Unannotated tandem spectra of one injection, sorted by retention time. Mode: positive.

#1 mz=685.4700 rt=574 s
mz = np.array([86.1005, 87.1023, 185.1712, 199.1862, 200.1916, 201.1323, 215.1102, 227.1853, 229.1270, 267.2484, 296.2121, 328.1974, 329.1949, 342.2054])
intensity = np.array([85, 9, 20, 100, 14, 65, 12, 94, 21, 13, 8, 29, 8, 9])

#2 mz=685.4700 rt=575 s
mz = np.array([86.1006, 154.1649, 183.1201, 185.1708, 199.1871, 200.1926, 201.1302, 213.1685, 227.1828, 229.1276, 245.1957, 267.2564, 328.1935, 342.2113])
intensity = np.array([70, 11, 10, 12, 100, 11, 56, 13, 62, 16, 13, 10, 19, 12])

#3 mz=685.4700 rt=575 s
mz = np.array([86.1002, 183.1214, 185.1730, 199.1877, 200.1964, 201.1301, 215.1099, 227.1860, 229.1244, 245.1937, 267.2485, 296.2050, 328.1968, 342.2190])
intensity = np.array([62, 8, 9, 100, 9, 65, 11, 49, 23, 9, 10, 10, 23, 9])

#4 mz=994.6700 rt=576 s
mz = np.array([86.1010, 199.1882, 201.1309, 227.1832, 229.1259, 231.1785, 324.2266, 328.1984, 342.2327, 437.3120, 441.2902, 455.3233, 554.3851, 671.4510])
intensity = np.array([38, 50, 35, 77, 30, 16, 70, 66, 100, 34, 65, 52, 17, 22])

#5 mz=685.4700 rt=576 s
mz = np.array([86.1008, 154.1633, 183.1202, 185.1706, 187.1136, 199.1863, 200.1889, 201.1293, 213.1590, 227.1827, 229.1272, 267.2560, 328.1986, 342.2143])
intensity = np.array([63, 11, 10, 15, 9, 100, 8, 64, 8, 67, 20, 10, 21, 8])

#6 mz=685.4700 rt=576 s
mz = np.array([86.1011, 154.1668, 183.1208, 185.1720, 199.1884, 200.1882, 201.1292, 215.1105, 227.1837, 228.1809, 229.1274, 253.2319, 267.2560, 328.1985])
intensity = np.array([78, 12, 12, 14, 100, 11, 77, 12, 46, 12, 15, 11, 15, 27])

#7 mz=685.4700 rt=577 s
mz = np.array([86.1002, 185.1722, 199.1879, 200.1899, 201.1301, 202.1307, 215.1064, 227.1836, 229.1231, 232.0907, 267.2545, 325.1974, 328.1989, 342.2153])
intensity = np.array([48, 13, 100, 10, 56, 6, 9, 65, 9, 8, 7, 8, 18, 7])

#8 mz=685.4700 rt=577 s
mz = np.array([86.1011, 154.1691, 183.1182, 185.1731, 199.1865, 200.1893, 201.1309, 215.1094, 227.1827, 229.1264, 232.0788, 267.2534, 328.1978, 342.2113])
intensity = np.array([83, 9, 10, 18, 100, 20, 50, 13, 76, 17, 9, 8, 18, 9])

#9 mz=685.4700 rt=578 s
mz = np.array([86.0999, 199.1883, 200.1882, 201.1300, 202.1347, 227.1857, 228.1911, 229.1255, 267.2522, 282.1911, 296.2099, 328.1975, 342.2144, 413.2846])
intensity = np.array([94, 100, 13, 49, 8, 49, 6, 26, 13, 7, 9, 24, 12, 6])

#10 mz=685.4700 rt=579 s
mz = np.array([86.1009, 183.1162, 184.1165, 185.1712, 199.1871, 200.1922, 201.1309, 227.1823, 229.1266, 245.1945, 267.2489, 295.2506, 328.1981, 441.2830])
intensity = np.array([71, 26, 17, 24, 100, 12, 73, 77, 20, 9, 12, 10, 34, 12])

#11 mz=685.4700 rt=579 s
mz = np.array([86.1006, 183.1198, 185.1721, 199.1871, 200.1939, 201.1294, 227.1840, 229.1280, 232.0834, 253.2327, 308.2293, 328.1950, 342.2137, 556.2848])
intensity = np.array([53, 19, 14, 100, 19, 51, 79, 31, 11, 16, 8, 28, 19, 9])

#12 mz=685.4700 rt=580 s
mz = np.array([86.0990, 166.0923, 185.1694, 199.1882, 201.1289, 227.1846, 229.1275, 268.1301, 320.2400, 328.1953, 342.2138, 395.2812, 396.0717, 498.0356])
intensity = np.array([100, 16, 17, 98, 65, 29, 35, 12, 15, 39, 23, 19, 14, 14])

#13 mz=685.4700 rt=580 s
mz = np.array([86.1007, 154.1672, 199.1864, 200.1851, 201.1292, 213.1683, 215.1148, 227.1808, 231.1151, 328.1958, 328.2095, 342.2201, 390.0681, 484.3197])
intensity = np.array([100, 11, 97, 12, 52, 10, 10, 30, 15, 14, 11, 37, 15, 11])

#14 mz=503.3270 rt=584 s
mz = np.array([84.0481, 86.1006, 97.1057, 102.0593, 130.0554, 132.1069, 154.1646, 183.1185, 195.1803, 199.1868, 201.1320, 227.1844, 229.1255, 503.3256])
intensity = np.array([23, 100, 4, 15, 5, 6, 12, 7, 5, 26, 21, 8, 8, 9])

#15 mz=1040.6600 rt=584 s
mz = np.array([86.1020, 104.0581, 201.1320, 217.1432, 229.1272, 245.1403, 328.1973, 338.2423, 356.2534, 360.1704, 459.2398, 469.2881, 487.3000, 703.4251])
intensity = np.array([22, 20, 40, 88, 34, 75, 58, 100, 83, 28, 55, 27, 31, 25])

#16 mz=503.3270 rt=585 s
mz = np.array([84.0488, 86.1011, 87.1018, 102.0591, 154.1644, 171.1540, 183.1191, 185.1740, 199.1879, 201.1304, 227.1838, 229.1275, 267.2542, 503.3265])
intensity = np.array([33, 100, 6, 18, 13, 7, 9, 6, 32, 23, 13, 7, 6, 9])

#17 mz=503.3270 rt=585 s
mz = np.array([84.0487, 86.1008, 102.0601, 130.0546, 154.1665, 171.1570, 183.1192, 199.1862, 200.1901, 201.1300, 227.1828, 229.1268, 389.2521, 503.3264])
intensity = np.array([28, 100, 19, 8, 8, 9, 8, 30, 7, 36, 10, 5, 5, 7])

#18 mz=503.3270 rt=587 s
mz = np.array([84.0490, 86.1007, 102.0589, 121.1059, 154.1649, 171.1577, 183.1184, 199.1881, 201.1307, 209.1963, 227.1837, 229.1281, 314.1852, 503.3316])
intensity = np.array([30, 100, 15, 6, 7, 5, 6, 31, 24, 6, 9, 5, 5, 5])

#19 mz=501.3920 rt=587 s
mz = np.array([72.0853, 84.0490, 86.1007, 102.0600, 154.1668, 171.1486, 199.1880, 201.1303, 227.1807, 229.1273, 267.2539, 314.1805, 485.3060, 501.3908])
intensity = np.array([1, 4, 10, 2, 1, 1, 2, 2, 2, 1, 1, 1, 1, 100])

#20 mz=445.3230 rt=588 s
mz = np.array([79.0582, 91.0579, 93.0744, 105.0749, 117.0757, 119.0911, 129.0718, 131.0912, 133.1053, 143.0896, 145.1060, 159.1212, 171.1245, 183.1217])
intensity = np.array([38, 62, 48, 100, 53, 72, 42, 50, 70, 47, 71, 53, 41, 55])

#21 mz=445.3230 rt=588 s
mz = np.array([91.0587, 93.0748, 105.0749, 107.0896, 117.0746, 119.0880, 129.0738, 131.0907, 143.0918, 145.1057, 155.0924, 159.1231, 169.1059, 195.1246])
intensity = np.array([100, 59, 79, 45, 45, 44, 45, 81, 67, 83, 50, 41, 50, 46])

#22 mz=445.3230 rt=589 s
mz = np.array([91.0579, 93.0739, 95.0894, 105.0740, 107.0889, 119.0896, 131.0896, 133.1084, 143.0904, 145.1064, 155.0922, 157.1068, 171.1208, 183.1226])
intensity = np.array([89, 77, 44, 100, 41, 41, 51, 38, 76, 67, 36, 49, 63, 55])

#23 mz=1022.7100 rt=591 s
mz = np.array([86.1006, 199.1875, 201.1308, 227.1823, 229.1252, 324.2265, 342.2239, 409.2935, 410.2847, 437.3098, 455.3117, 456.3195, 568.4063, 699.4849])
intensity = np.array([26, 39, 18, 44, 18, 39, 100, 13, 11, 29, 69, 19, 18, 11])

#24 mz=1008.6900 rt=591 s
mz = np.array([86.1002, 199.1881, 201.1300, 227.1820, 229.1271, 324.2260, 328.1952, 338.2405, 342.2314, 356.2488, 427.2667, 441.2884, 455.3217, 469.3389])
intensity = np.array([63, 54, 45, 74, 33, 61, 44, 65, 100, 48, 37, 48, 47, 35])

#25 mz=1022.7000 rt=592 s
mz = np.array([86.1005, 199.1875, 201.1302, 227.1829, 229.1260, 296.2083, 324.2265, 342.2234, 343.2274, 409.2982, 437.3117, 455.3107, 568.4067, 699.4844])
intensity = np.array([26, 35, 21, 49, 22, 12, 51, 100, 12, 15, 25, 75, 25, 12])

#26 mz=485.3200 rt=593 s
mz = np.array([136.0833, 140.9680, 165.9464, 252.9630, 291.9754, 292.9843, 293.9636, 293.9802, 305.9886, 320.0094, 334.0263, 376.0754, 377.0717, 378.0681])
intensity = np.array([15, 13, 17, 25, 19, 64, 12, 15, 24, 13, 19, 100, 21, 14])

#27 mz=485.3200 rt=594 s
mz = np.array([140.9709, 169.9806, 250.9499, 251.9534, 252.9624, 291.9760, 292.9827, 293.9884, 305.9930, 320.0028, 334.0256, 376.0732, 377.0757, 378.0674])
intensity = np.array([6, 7, 12, 13, 10, 11, 39, 14, 30, 7, 10, 100, 24, 13])

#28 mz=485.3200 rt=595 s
mz = np.array([209.1147, 252.9677, 291.9761, 292.9839, 293.9919, 294.9813, 305.9917, 306.9947, 320.0108, 334.0256, 376.0695, 377.0726, 378.0683])
intensity = np.array([5, 10, 14, 30, 12, 4, 16, 4, 9, 7, 100, 15, 10])

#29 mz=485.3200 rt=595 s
mz = np.array([250.9451, 251.9588, 252.9624, 291.9792, 292.9861, 293.9904, 297.0663, 305.9925, 376.0726, 377.0763, 378.0673])
intensity = np.array([6, 8, 7, 11, 51, 13, 4, 27, 100, 22, 12])

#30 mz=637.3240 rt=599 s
mz = np.array([83.0533, 141.0751, 147.1225, 163.0225, 239.0558, 337.0340, 338.0380, 393.0980, 469.1299, 470.1259, 525.1959, 526.2000, 581.2590, 582.2603])
intensity = np.array([5, 5, 18, 5, 7, 100, 8, 31, 17, 8, 47, 6, 27, 8])

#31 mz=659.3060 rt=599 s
mz = np.array([86.1027, 95.0911, 201.1287, 336.2203, 337.2232, 391.1691, 391.3109, 393.0686, 406.1277, 437.3183, 485.3105, 526.5074, 536.1877, 659.3077])
intensity = np.array([11, 9, 13, 31, 9, 15, 9, 13, 9, 10, 31, 10, 10, 100])

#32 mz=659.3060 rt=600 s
mz = np.array([86.1030, 170.1890, 199.1816, 224.0918, 255.1569, 265.1315, 336.2277, 390.0793, 432.1451, 485.3279, 497.0233, 562.5359, 624.3819, 659.3091])
intensity = np.array([6, 4, 6, 5, 6, 4, 16, 4, 4, 8, 8, 5, 5, 100])

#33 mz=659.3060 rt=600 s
mz = np.array([86.1005, 87.1036, 131.0951, 183.1214, 198.9532, 224.0852, 300.1697, 305.9932, 336.2093, 337.2171, 391.1696, 485.3137, 575.9881, 659.3059])
intensity = np.array([4, 9, 4, 5, 6, 4, 6, 4, 10, 8, 4, 18, 6, 100])

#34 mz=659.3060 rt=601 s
mz = np.array([79.0564, 83.0942, 86.0979, 87.1064, 200.1879, 227.1717, 228.1853, 266.1419, 267.2448, 336.2122, 390.1022, 485.3153, 615.5101, 659.3074])
intensity = np.array([8, 4, 4, 6, 6, 3, 4, 3, 4, 12, 4, 7, 4, 100])

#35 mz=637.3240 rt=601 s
mz = np.array([141.0759, 147.1225, 163.0211, 239.0543, 337.0329, 338.0357, 393.0970, 394.0995, 469.1291, 470.1293, 525.1940, 526.1974, 581.2571, 582.2603])
intensity = np.array([5, 14, 5, 8, 100, 7, 37, 4, 22, 6, 45, 11, 31, 11])

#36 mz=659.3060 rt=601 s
mz = np.array([91.0602, 185.1351, 199.1850, 201.1714, 227.1797, 300.1772, 336.2155, 337.2163, 390.0855, 391.1744, 485.3138, 499.1541, 502.3131, 659.3060])
intensity = np.array([5, 5, 5, 5, 4, 6, 14, 5, 6, 7, 11, 7, 4, 100])

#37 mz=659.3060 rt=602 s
mz = np.array([86.1004, 199.1861, 209.0320, 214.1269, 238.1285, 265.1305, 336.2213, 337.2183, 364.1110, 481.2265, 485.3137, 486.3204, 499.1798, 659.3026])
intensity = np.array([8, 6, 6, 15, 10, 11, 7, 12, 6, 8, 19, 7, 12, 100])

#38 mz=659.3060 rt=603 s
mz = np.array([86.0984, 195.1393, 199.1906, 257.1556, 266.1282, 304.9809, 336.2148, 368.0775, 414.2534, 436.1250, 441.3336, 485.3260, 486.2944, 659.3064])
intensity = np.array([37, 27, 23, 13, 14, 14, 37, 18, 13, 21, 17, 18, 17, 100])

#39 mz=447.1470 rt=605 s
mz = np.array([252.9610, 291.9771, 292.9836, 293.9898, 305.9921, 320.0074, 334.0242, 348.0386, 364.1075, 390.0888, 391.0909, 392.0869, 406.1202, 413.1613])
intensity = np.array([13, 11, 40, 14, 34, 11, 21, 13, 15, 100, 21, 11, 17, 8])

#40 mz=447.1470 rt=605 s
mz = np.array([251.9532, 252.9631, 291.9737, 292.9835, 293.9863, 305.9924, 320.0074, 334.0235, 348.0385, 364.1054, 390.0879, 391.0886, 392.0885, 406.1168])
intensity = np.array([9, 13, 17, 42, 15, 39, 10, 20, 14, 12, 100, 20, 11, 21])

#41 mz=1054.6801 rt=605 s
mz = np.array([86.1004, 199.1872, 201.1301, 217.1444, 227.1829, 245.1399, 342.2130, 346.1543, 352.2591, 370.2701, 459.2404, 465.3477, 483.3567, 703.4263])
intensity = np.array([32, 32, 32, 44, 32, 45, 26, 40, 100, 93, 52, 49, 65, 46])

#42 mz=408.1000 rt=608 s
mz = np.array([169.9784, 220.9911, 250.9486, 251.9574, 252.9646, 291.9774, 292.9837, 293.9886, 305.9922, 320.0068, 334.0243, 348.0398, 390.0884, 391.0919])
intensity = np.array([12, 17, 13, 15, 31, 21, 100, 33, 80, 18, 39, 24, 86, 12])

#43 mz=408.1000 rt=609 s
mz = np.array([169.9805, 220.9922, 250.9497, 251.9548, 252.9635, 291.9782, 292.9845, 293.9890, 305.9927, 320.0092, 334.0255, 348.0422, 390.0888, 391.0902])
intensity = np.array([13, 16, 13, 18, 34, 24, 100, 32, 66, 18, 34, 21, 91, 16])

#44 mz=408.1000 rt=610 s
mz = np.array([169.9798, 220.9919, 251.9556, 252.9632, 291.9763, 292.9836, 293.9870, 305.9924, 306.9979, 320.0096, 334.0243, 348.0420, 390.0879, 391.0931])
intensity = np.array([16, 17, 18, 32, 20, 100, 37, 69, 13, 16, 37, 25, 79, 16])

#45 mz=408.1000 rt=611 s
mz = np.array([169.9783, 220.9926, 251.9559, 252.9638, 291.9751, 292.9843, 293.9903, 294.9795, 305.9919, 320.0104, 334.0249, 348.0415, 390.0892, 391.0916])
intensity = np.array([19, 24, 21, 29, 25, 100, 32, 13, 78, 18, 34, 25, 100, 17])

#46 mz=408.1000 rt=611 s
mz = np.array([169.9791, 207.0000, 220.9916, 251.9574, 252.9648, 291.9768, 292.9845, 293.9879, 305.9925, 320.0092, 334.0219, 348.0410, 390.0880, 391.0936])
intensity = np.array([16, 16, 20, 18, 38, 22, 100, 37, 68, 19, 29, 27, 100, 16])

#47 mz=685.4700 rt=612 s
mz = np.array([72.0837, 86.1006, 183.1205, 185.1725, 199.1879, 201.1298, 213.1656, 215.1102, 227.1825, 229.1244, 245.1917, 267.2535, 328.1976, 342.2151])
intensity = np.array([9, 65, 18, 18, 100, 54, 15, 14, 63, 16, 10, 9, 27, 10])

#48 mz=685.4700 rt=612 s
mz = np.array([86.1000, 154.1662, 183.1186, 185.1741, 199.1878, 201.1312, 202.1327, 213.1681, 215.1120, 227.1840, 229.1267, 245.1957, 267.2496, 328.1963])
intensity = np.array([56, 9, 11, 16, 100, 46, 10, 10, 9, 59, 9, 10, 8, 19])

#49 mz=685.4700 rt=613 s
mz = np.array([86.1008, 154.1656, 183.1181, 185.1716, 199.1872, 200.1897, 201.1310, 215.1106, 227.1821, 229.1248, 245.1959, 267.2504, 328.1982, 342.2104])
intensity = np.array([69, 9, 9, 14, 100, 9, 48, 8, 78, 19, 7, 8, 25, 14])

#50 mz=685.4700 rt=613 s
mz = np.array([86.1007, 154.1650, 185.1721, 199.1865, 200.1895, 201.1308, 213.1685, 227.1824, 229.1285, 245.1937, 267.2537, 295.2503, 328.1947, 342.2148])
intensity = np.array([70, 13, 14, 100, 14, 47, 10, 58, 18, 11, 15, 9, 17, 10])

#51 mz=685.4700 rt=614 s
mz = np.array([86.1010, 154.1651, 183.1168, 185.1710, 199.1880, 200.1919, 201.1309, 213.1659, 215.1084, 227.1827, 228.1887, 229.1276, 328.1992, 342.2191])
intensity = np.array([59, 7, 9, 13, 100, 11, 51, 7, 12, 55, 8, 15, 16, 7])

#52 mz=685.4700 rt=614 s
mz = np.array([86.1011, 87.1052, 154.1641, 183.1172, 185.1689, 199.1877, 200.1848, 201.1324, 213.1687, 215.1138, 227.1816, 228.1828, 229.1254, 328.1962])
intensity = np.array([68, 6, 8, 7, 13, 100, 7, 51, 10, 10, 54, 7, 19, 14])

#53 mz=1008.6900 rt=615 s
mz = np.array([86.1007, 185.1726, 199.1863, 201.1300, 213.1664, 227.1824, 229.1259, 324.2256, 328.1955, 338.2415, 342.2350, 437.3146, 441.2826, 455.3212])
intensity = np.array([90, 62, 63, 63, 77, 51, 59, 56, 100, 61, 85, 64, 59, 84])

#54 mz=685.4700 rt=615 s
mz = np.array([86.1012, 154.1646, 183.1221, 185.1712, 199.1888, 201.1314, 215.1081, 227.1840, 229.1284, 245.1912, 267.2486, 328.1949, 342.2124, 441.2811])
intensity = np.array([63, 14, 6, 16, 100, 42, 12, 54, 22, 6, 9, 17, 7, 7])

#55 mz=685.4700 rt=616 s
mz = np.array([86.1006, 154.1645, 183.1142, 185.1723, 199.1882, 200.1926, 201.1307, 213.1669, 215.1104, 227.1846, 229.1279, 245.1947, 295.2489, 328.1957])
intensity = np.array([59, 11, 17, 21, 100, 13, 44, 9, 11, 50, 18, 7, 8, 18])

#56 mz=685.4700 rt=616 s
mz = np.array([86.1011, 185.1735, 186.1721, 199.1879, 200.1922, 201.1310, 215.1125, 227.1847, 229.1246, 245.1969, 267.2511, 328.1977, 342.2109, 396.2674])
intensity = np.array([55, 6, 6, 100, 12, 47, 9, 60, 12, 6, 8, 9, 7, 7])

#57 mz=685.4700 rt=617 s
mz = np.array([86.1004, 155.1256, 183.1184, 185.1753, 199.1872, 200.1884, 201.1298, 213.1654, 215.1117, 227.1832, 229.1255, 267.2474, 328.1951, 342.2135])
intensity = np.array([80, 7, 10, 17, 100, 9, 58, 10, 7, 71, 13, 8, 26, 10])

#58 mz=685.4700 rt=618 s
mz = np.array([86.1000, 154.1635, 183.1224, 185.1726, 199.1877, 200.1935, 201.1299, 215.1112, 227.1819, 228.1878, 229.1293, 267.2584, 328.1946, 441.2915])
intensity = np.array([99, 11, 16, 13, 100, 24, 73, 20, 79, 10, 21, 16, 36, 17])

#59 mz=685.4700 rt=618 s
mz = np.array([86.1013, 183.1196, 185.1679, 199.1873, 200.1916, 201.1309, 213.1621, 227.1831, 229.1234, 245.1996, 267.2548, 314.2162, 328.1992, 441.2827])
intensity = np.array([66, 15, 15, 100, 11, 68, 12, 50, 32, 15, 17, 12, 28, 12])

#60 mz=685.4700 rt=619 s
mz = np.array([86.1003, 87.1017, 183.1182, 187.1090, 199.1893, 200.1949, 201.1292, 215.1134, 227.1844, 228.1815, 229.1291, 282.1832, 328.2004, 441.2830])
intensity = np.array([82, 15, 32, 20, 100, 22, 72, 18, 93, 26, 34, 13, 61, 17])
